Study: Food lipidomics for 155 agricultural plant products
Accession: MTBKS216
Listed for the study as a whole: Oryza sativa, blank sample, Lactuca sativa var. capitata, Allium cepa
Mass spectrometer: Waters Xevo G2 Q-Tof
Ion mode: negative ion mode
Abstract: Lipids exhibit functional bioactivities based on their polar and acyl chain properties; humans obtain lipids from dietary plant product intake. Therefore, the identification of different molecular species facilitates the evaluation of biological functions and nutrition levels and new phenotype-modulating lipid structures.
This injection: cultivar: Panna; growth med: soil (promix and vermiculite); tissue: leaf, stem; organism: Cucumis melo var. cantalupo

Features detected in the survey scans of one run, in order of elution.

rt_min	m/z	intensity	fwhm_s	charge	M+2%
4.98	507.4476	5.2e2	1	-	-
4.98	846.5765	3.0e2	5	-	-
4.98	829.5773	2.9e2	3	-	-
4.98	142.8828	2.3e2	6	-	-
4.98	828.5857	6.9e2	1	-	-
4.98	800.5496	4.5e2	8	-	-
4.98	858.6176	3.7e2	3	-	-
4.99	159.9789	3.4e2	1	-	-
4.99	107.0270	2.8e2	2	-	-
4.99	989.5152	2.2e2	7	-	-
4.99	826.5673	3.1e2	4	-	-
4.99	1301.7536	2.8e2	2	-	-
4.99	797.6271	2.4e2	4	-	-
4.99	819.5607	2.3e2	4	-	-
4.99	951.5107	7.2e2	7	-	-
4.99	669.4429	6.7e2	3	-	-
4.99	671.4600	6.0e2	5	-	-
4.99	694.4489	4.9e2	5	-	-
4.99	299.2011	4.0e2	7	-	-
4.99	1015.5406	2.4e2	3	-	-
4.99	1021.6103	2.3e2	5	-	-
4.99	137.0092	2.1e2	9	-	-
5.00	768.5713	7.0e2	5	1	-
5.00	999.5339	6.8e2	6	-	-
5.00	692.4457	2.5e2	3	-	-
5.00	121.0437	2.2e2	7	-	-
5.01	796.6275	4.7e2	2	-	-
5.01	1012.5647	4.4e2	4	-	-
5.01	1011.5406	4.4e2	3	-	-
5.01	988.5110	2.1e2	4	-	-
5.02	834.6036	4.6e2	4	-	-
5.02	532.4459	2.5e2	3	-	-
5.03	868.6333	3.6e2	5	-	-
5.03	853.6100	3.0e2	4	-	-
5.03	622.3885	2.1e2	4	-	-
5.04	782.5782	6.0e2	5	1	-
5.04	831.5968	3.5e2	9	-	-
5.04	1000.5282	3.3e2	8	-	-
5.04	159.9742	2.6e2	4	-	-
5.04	1083.5110	2.3e2	5	-	-
5.04	982.5277	2.1e2	3	-	-
5.05	803.5609	4.0e2	3	-	-
5.05	1008.5344	2.9e2	5	-	-
5.05	123.0597	2.7e2	5	-	-
5.05	1015.5235	2.5e2	3	-	-
5.05	974.7343	2.0e2	3	-	-
5.06	867.6332	5.6e2	3	-	-
5.06	1013.5473	3.8e2	4	-	-
5.06	914.6798	2.6e2	4	-	-
5.06	820.5806	2.0e2	5	-	-
5.07	986.5059	5.6e2	3	-	-
5.07	1084.5126	2.8e2	4	-	-
5.07	130.0435	2.4e2	6	-	-
5.07	324.7160	2.0e2	2	-	-
5.07	219.8481	3.8e2	6	-	-
5.07	106.0419	3.2e2	4	-	-
5.07	942.6538	3.1e2	4	-	-
5.07	959.4899	6.8e2	2	-	-
5.07	926.6298	6.6e2	6	1	-
5.07	824.5489	4.0e2	3	-	-
5.07	956.5405	3.4e2	2	-	-
5.07	1039.5292	3.1e2	1	-	-
5.07	946.5996	2.6e2	1	-	-
5.08	927.6189	4.4e2	3	-	-
5.08	804.5852	3.5e2	12	-	-
5.08	913.6832	3.2e2	4	-	-
5.08	672.4833	2.5e2	5	-	-
5.08	996.7167	3.9e2	3	-	-
5.08	983.5250	3.2e2	2	-	-
5.08	1008.4786	2.4e2	2	-	-
5.09	671.4669	7.3e2	5	-	-
5.09	1068.5078	2.8e2	2	-	-
5.09	992.5300	4.5e2	2	-	-
5.09	945.5172	2.8e2	4	-	-
5.09	322.7182	2.6e2	6	-	-
5.09	1111.4994	3.5e2	1	-	-
5.09	1038.5138	3.2e2	2	-	-
5.09	946.5813	2.9e2	2	-	-
5.09	1007.5188	2.6e2	4	-	-
5.09	107.0254	2.5e2	3	-	-
5.09	827.5647	2.1e2	1	-	-
5.09	960.4938	2.1e2	2	-	-
5.10	670.4592	4.5e2	1	-	-
5.10	585.4894	3.8e2	4	-	-
5.10	822.5291	2.2e2	2	-	-
5.10	828.5786	4.9e2	5	-	-
5.10	876.6634	3.5e2	2	-	-
5.10	1016.5099	3.1e2	2	-	-
5.10	485.2834	2.3e2	2	-	-
5.11	984.5427	3.3e2	2	-	-
5.11	1029.5398	3.0e2	2	-	-
5.11	672.4688	2.4e2	4	-	-
5.11	1067.4979	5.5e2	3	-	-
5.11	952.5212	4.9e2	4	-	-
5.11	943.4854	3.3e2	2	-	-
5.11	1041.5372	2.0e2	2	-	-
5.12	1084.5081	5.2e2	4	-	-
5.12	995.5363	5.2e2	2	-	-
5.12	944.4965	3.8e2	3	-	-
5.12	136.0543	2.9e2	4	-	-
